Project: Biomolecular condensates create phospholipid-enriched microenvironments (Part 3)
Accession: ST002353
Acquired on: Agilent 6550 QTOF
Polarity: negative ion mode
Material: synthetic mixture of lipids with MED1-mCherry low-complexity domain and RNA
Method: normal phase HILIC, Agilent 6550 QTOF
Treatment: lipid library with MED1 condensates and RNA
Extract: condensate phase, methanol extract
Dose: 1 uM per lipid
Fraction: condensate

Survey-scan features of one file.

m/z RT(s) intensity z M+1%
276.969 1041 3.0e4 - -
235.953 1041 2.7e4 - -
115.921 1041 2.5e4 - -
286.912 1041 2.2e4 - -
561.113 1041 1.5e4 - -
545.116 1041 7.2e3 - -
159.066 1041 6.8e3 - -
272.885 1041 6.8e3 - -
326.995 1041 6.6e3 - -
373.062 1041 5.8e3 - -
75.008 1041 5.7e3 - -
543.101 1041 4.7e3 - -
287.912 1041 4.6e3 - -
341.097 1041 3.9e3 - -
292.892 1042 3.9e4 - -
481.155 1042 1.1e4 - -
118.993 1042 9.2e3 - -
415.109 1042 8.8e3 - -
311.901 1042 8.2e3 - -
143.072 1042 7.7e3 - -
278.184 1042 7.5e3 - -
306.962 1042 7.3e3 - -
306.908 1042 6.2e3 - -
269.101 1042 5.9e3 - -
278.964 1042 5.6e3 - -
352.858 1042 5.5e3 - -
169.964 1042 5.4e3 - -
134.993 1042 5.1e3 - -
430.835 1042 5.0e3 - -
39.004 1042 4.3e3 - -
303.008 1042 4.2e3 - -
359.045 1043 2.3e4 - -
144.993 1043 1.7e4 - -
130.945 1043 1.6e4 - -
351.221 1043 8.2e3 - -
315.930 1043 8.0e3 - -
294.890 1043 7.3e3 - -
364.890 1043 6.4e3 - -
360.044 1043 5.0e3 - -
277.968 1043 4.7e3 - -
218.989 1043 4.4e3 - -
361.042 1043 4.2e3 - -
461.964 1044 3.2e4 1 22
313.931 1044 2.7e4 - -
370.868 1044 1.6e4 - -
354.945 1044 1.3e4 - -
368.963 1044 8.7e3 - -
437.023 1044 7.0e3 - -
249.973 1044 6.9e3 - -
562.114 1044 5.5e3 - -
230.989 1044 5.3e3 - -
457.228 1044 5.0e3 - -
300.928 1044 4.8e3 - -
511.167 1044 4.6e3 - -
286.951 1045 1.3e4 - -
247.940 1045 9.9e3 - -
132.924 1045 8.8e3 - -
391.908 1045 7.7e3 - -
157.088 1045 5.8e3 - -
156.946 1046 8.3e3 - -
261.009 1046 4.6e3 - -
281.137 1047 4.6e3 - -
253.107 1048 5.6e3 - -
235.133 1048 4.7e3 - -
327.946 1049 7.5e3 - -
326.993 1049 6.9e3 - -
429.124 1049 4.7e3 - -
543.967 1050 1.7e4 - -
142.996 1050 6.2e3 - -
96.977 1051 2.7e4 - -
120.960 1051 7.8e3 - -
137.027 1051 7.3e3 - -
425.999 1052 8.1e3 - -
325.197 1052 5.3e3 - -
129.092 1053 6.2e3 - -
340.926 1053 5.4e3 - -
263.165 1054 4.9e3 - -
197.081 1055 7.1e3 - -
183.032 1055 6.7e3 - -
427.012 1055 6.2e3 - -
625.971 1059 7.8e3 - -
182.986 1061 6.2e3 - -
146.966 1061 5.6e3 - -
227.040 1063 6.9e3 - -
143.108 1067 9.0e3 - -
337.235 1070 6.7e3 - -
213.038 1071 2.0e4 - -
181.009 1072 2.5e4 - -
390.036 1072 2.1e4 - -
315.066 1072 1.1e4 - -
113.993 1072 9.5e3 - -
375.178 1073 8.3e3 - -
237.147 1073 7.3e3 - -
294.981 1073 7.0e3 - -
194.090 1073 7.0e3 - -
249.149 1074 1.3e4 - -
195.139 1075 1.0e4 - -
83.011 1076 9.9e3 - -
323.149 1076 9.5e3 - -
653.405 1076 7.0e3 - -
655.420 1077 1.3e4 - -
277.028 1077 1.2e4 - -
183.064 1078 1.0e4 - -
215.005 1078 8.8e3 - -
113.022 1079 4.1e4 - -
521.035 1079 2.9e4 - -
263.012 1079 2.2e4 - -
551.031 1079 2.1e4 - -
440.035 1079 9.1e3 - -
633.034 1079 7.2e3 - -
195.025 1080 1.5e4 - -
258.989 1081 1.3e4 - -
427.017 1081 9.0e3 - -
440.948 1082 1.5e4 - -
522.897 1082 6.8e3 - -
431.065 1083 1.5e4 - -
395.243 1083 7.7e3 - -
240.132 1084 1.1e4 - -
236.141 1085 2.0e4 - -
504.996 1085 1.3e4 - -
237.147 1085 7.9e3 - -
603.037 1086 1.3e4 - -
470.032 1086 8.9e3 - -
224.023 1087 3.7e4 1 24
388.030 1087 2.2e4 - -
422.994 1087 1.5e4 - -
252.133 1087 8.7e3 - -
340.991 1088 2.3e4 - -
513.068 1088 8.1e3 - -
253.144 1089 2.4e4 - -
358.946 1089 2.2e4 - -
685.041 1089 8.0e3 - -
305.134 1090 2.5e4 - -
336.050 1090 2.3e4 - -
336.964 1090 1.9e4 - -
265.109 1090 1.4e4 - -
190.999 1090 1.1e4 - -
418.912 1090 1.1e4 - -
522.951 1090 1.0e4 - -
167.071 1090 6.6e3 - -
127.001 1092 2.9e4 - -
44.997 1093 2.0e4 - -
268.978 1093 1.1e4 - -
143.108 1093 8.1e3 - -
369.192 1093 7.4e3 - -
349.063 1094 3.9e4 - -
391.173 1094 2.1e4 - -
225.143 1094 1.3e4 - -
418.967 1094 1.0e4 - -
980.016 1096 1.3e4 - -
1035.993 1098 7.9e3 - -
737.047 1098 6.8e3 - -
219.103 1100 8.9e3 - -
358.032 1107 1.2e4 - -
277.144 1107 6.7e3 - -
137.027 1108 7.9e3 - -
337.235 1108 6.6e3 - -
326.999 1108 6.2e3 - -
250.148 1109 6.0e3 - -
254.961 1110 4.5e4 1 16
256.236 1111 9.1e3 - -
294.980 1111 7.2e3 - -
185.155 1111 6.0e3 - -
61.018 1112 2.0e4 - -
109.997 1112 1.4e4 - -
179.071 1113 5.8e3 - -
276.990 1114 1.1e4 - -
167.071 1114 7.0e3 - -
90.986 1115 1.8e4 - -
182.980 1115 6.3e3 - -
358.994 1116 5.8e3 - -
227.202 1117 1.7e4 - -
281.174 1118 5.0e3 - -
267.086 1119 1.4e4 - -
326.994 1119 7.8e3 - -
496.889 1119 4.5e3 - -
120.960 1120 7.6e3 - -
281.138 1120 4.7e3 - -
68.996 1121 2.3e4 - -
157.123 1121 1.1e4 - -
415.109 1121 1.0e4 - -
327.946 1121 8.3e3 - -
391.908 1121 7.8e3 - -
115.076 1121 7.2e3 - -
280.962 1121 6.6e3 - -
376.986 1121 5.6e3 - -
513.066 1121 4.8e3 - -
251.129 1122 3.9e4 - -
119.035 1122 1.8e4 - -
171.139 1122 1.1e4 - -
100.934 1122 9.1e3 - -
181.087 1122 8.1e3 - -
373.062 1122 6.7e3 - -
354.945 1123 1.5e4 - -
199.170 1123 1.4e4 - -
194.989 1123 1.4e4 - -
368.962 1123 1.2e4 - -
199.134 1123 1.1e4 - -
371.868 1123 5.8e3 - -
183.003 1123 5.7e3 - -
313.931 1124 2.7e4 - -
130.994 1124 8.3e3 - -
227.040 1124 7.1e3 - -
325.196 1124 7.0e3 - -
72.993 1124 6.7e3 - -
300.928 1124 5.7e3 - -
575.128 1124 5.3e3 - -
235.953 1125 2.5e4 - -
211.134 1125 2.0e4 - -
129.056 1125 1.6e4 - -
241.217 1125 1.5e4 - -
201.990 1125 1.3e4 - -
255.161 1125 1.3e4 - -
155.948 1125 1.2e4 - -
227.129 1125 1.2e4 - -
213.186 1125 9.5e3 - -
545.116 1125 8.5e3 - -
430.835 1125 7.9e3 - -
183.033 1125 7.7e3 - -
182.965 1125 7.3e3 - -
314.928 1126 3.1e4 1 29
396.930 1126 1.5e4 - -
297.280 1126 6.4e3 - -
429.124 1126 5.6e3 - -
328.944 1126 5.0e3 - -
359.046 1127 2.7e4 1 27
251.093 1127 2.7e4 - -
311.902 1127 1.0e4 - -
365.236 1127 6.1e3 - -
364.891 1127 5.9e3 - -
337.050 1127 4.6e3 - -
188.973 1128 4.2e4 - -
131.035 1128 3.5e4 - -
269.139 1128 2.3e4 1 20
73.029 1128 1.8e4 - -
288.909 1128 1.2e4 - -
437.023 1128 7.7e3 - -
324.920 1128 7.1e3 - -
249.972 1128 6.8e3 - -
139.996 1128 6.3e3 - -
278.960 1128 5.7e3 - -
213.149 1128 4.7e3 - -
276.969 1129 3.7e4 - -
286.912 1129 2.6e4 - -
561.113 1129 1.7e4 1 35
247.941 1129 1.3e4 - -
351.220 1129 8.5e3 - -
235.005 1129 7.2e3 - -
277.968 1129 5.1e3 - -
187.974 1130 4.6e4 - -
101.061 1130 3.6e4 - -
234.158 1130 3.5e4 - -
237.113 1130 2.5e4 - -
234.922 1130 2.3e4 - -
370.868 1130 2.2e4 - -
275.165 1130 2.2e4 - -
197.155 1130 1.1e4 - -
294.890 1130 1.1e4 - -
249.185 1130 7.5e3 - -
209.154 1130 6.6e3 - -
213.112 1130 5.5e3 - -
105.017 1130 5.3e3 - -
497.151 1131 4.2e4 1 29
168.964 1131 4.1e4 - -
210.932 1131 3.0e4 - -
246.994 1131 2.7e4 - -
242.148 1131 2.6e4 - -
281.103 1131 2.1e4 - -
244.984 1131 2.0e4 - -
110.994 1131 1.5e4 - -
118.993 1131 9.8e3 - -
283.154 1131 8.5e3 - -
143.072 1131 8.3e3 - -
233.980 1131 7.4e3 - -
129.092 1131 7.3e3 - -
308.192 1131 7.3e3 - -
182.986 1131 6.9e3 - -
308.998 1131 6.3e3 - -
142.996 1131 6.2e3 - -
263.165 1131 6.0e3 - -
423.001 1131 6.0e3 - -
511.166 1131 5.4e3 - -
218.990 1131 4.6e3 - -
467.140 1132 4.2e4 1 32
162.983 1132 1.6e4 - -
481.155 1132 1.5e4 1 35
293.891 1132 1.3e4 - -
120.976 1132 9.0e3 - -
279.160 1132 8.3e3 - -
281.070 1132 8.0e3 - -
369.192 1132 6.5e3 - -
408.992 1132 5.2e3 - -
293.946 1132 5.0e3 - -
361.043 1132 4.6e3 - -
116.929 1133 3.8e4 - -
153.056 1133 1.8e4 - -
168.989 1133 1.6e4 - -
260.957 1133 1.5e4 - -
167.020 1133 1.3e4 - -
257.139 1133 1.3e4 - -
195.066 1133 1.1e4 - -
186.085 1133 1.1e4 - -
170.018 1133 9.6e3 - -
327.181 1133 9.3e3 - -
306.908 1133 7.8e3 - -
129.019 1133 7.7e3 - -
379.252 1133 7.3e3 - -
302.993 1133 7.0e3 - -
261.009 1133 6.4e3 - -
199.010 1133 5.2e3 - -
164.986 1133 5.1e3 - -
222.954 1134 1.4e4 - -
156.946 1134 1.2e4 - -
159.066 1134 8.6e3 - -
209.934 1134 8.0e3 - -
493.078 1134 6.4e3 - -
234.005 1134 6.4e3 - -
224.948 1134 6.4e3 - -
365.930 1134 6.2e3 - -
117.929 1134 5.7e3 - -
267.122 1134 5.6e3 - -
194.939 1134 5.1e3 - -
127.076 1135 3.8e4 - -
121.031 1135 1.6e4 - -
202.988 1135 1.1e4 - -
277.146 1135 1.1e4 - -
272.885 1135 8.6e3 - -
340.925 1135 8.6e3 - -
297.170 1135 7.8e3 - -
132.032 1135 7.3e3 - -
347.065 1135 6.6e3 - -
363.933 1135 5.9e3 - -
238.980 1135 5.6e3 - -
281.174 1135 4.8e3 - -
123.012 1136 4.6e4 - -
325.168 1136 1.9e4 - -
265.144 1136 1.5e4 - -
170.082 1136 1.4e4 - -
468.014 1136 1.4e4 - -
265.180 1136 9.0e3 - -
34.968 1136 8.4e3 - -
343.003 1136 7.1e3 - -
254.909 1136 5.9e3 - -
294.179 1137 4.1e4 - -
227.092 1137 1.4e4 - -
417.072 1137 9.3e3 - -
278.184 1137 8.9e3 - -
295.156 1138 1.3e4 - -
340.001 1139 3.5e4 - -
328.084 1139 1.2e4 - -
202.992 1139 9.7e3 - -
312.900 1139 9.3e3 - -
226.990 1140 1.3e4 - -
311.176 1141 1.9e4 - -
314.068 1143 4.2e4 - -
453.998 1143 3.2e4 - -
307.154 1144 2.0e4 - -
307.191 1145 3.1e4 - -
220.991 1145 1.5e4 - -
419.174 1146 2.2e4 - -
346.000 1146 1.9e4 - -
324.190 1147 1.9e4 - -
42.999 1150 1.8e4 - -
261.073 1152 2.6e4 - -
215.068 1157 2.2e4 - -
157.001 1159 2.2e4 - -
1034.991 1166 4.4e4 - -
145.540 1166 4.2e4 - -
156.003 1178 3.2e4 - -
289.272 1180 4.0e4 - -
288.950 1181 3.1e4 - -
308.107 1181 2.4e4 - -
289.275 1190 4.1e4 - -
286.952 1191 2.3e4 - -
369.060 1196 3.6e4 - -
290.948 1200 2.7e4 - -
289.274 1207 4.5e4 - -
307.191 1207 2.3e4 - -
453.998 1210 2.5e4 - -
351.050 1211 4.1e4 - -
251.129 1222 2.7e4 - -
289.272 1228 4.3e4 - -
473.034 1233 3.1e4 - -
491.045 1236 2.6e4 - -
234.158 1251 2.5e4 - -
123.013 1260 2.5e4 - -
356.007 1272 2.8e4 - -
442.871 1283 2.1e4 - -
294.179 1292 2.2e4 - -
123.012 1298 2.2e4 - -
320.117 1305 2.0e4 - -
345.999 1323 4.5e4 - -
369.060 1323 2.0e4 - -
168.965 1328 2.0e4 - -
261.109 1337 1.8e4 - -
187.974 1351 2.0e4 - -
157.001 1351 1.8e4 - -
253.144 1356 1.5e4 - -
289.262 1358 1.7e4 - -
211.134 1358 1.4e4 - -
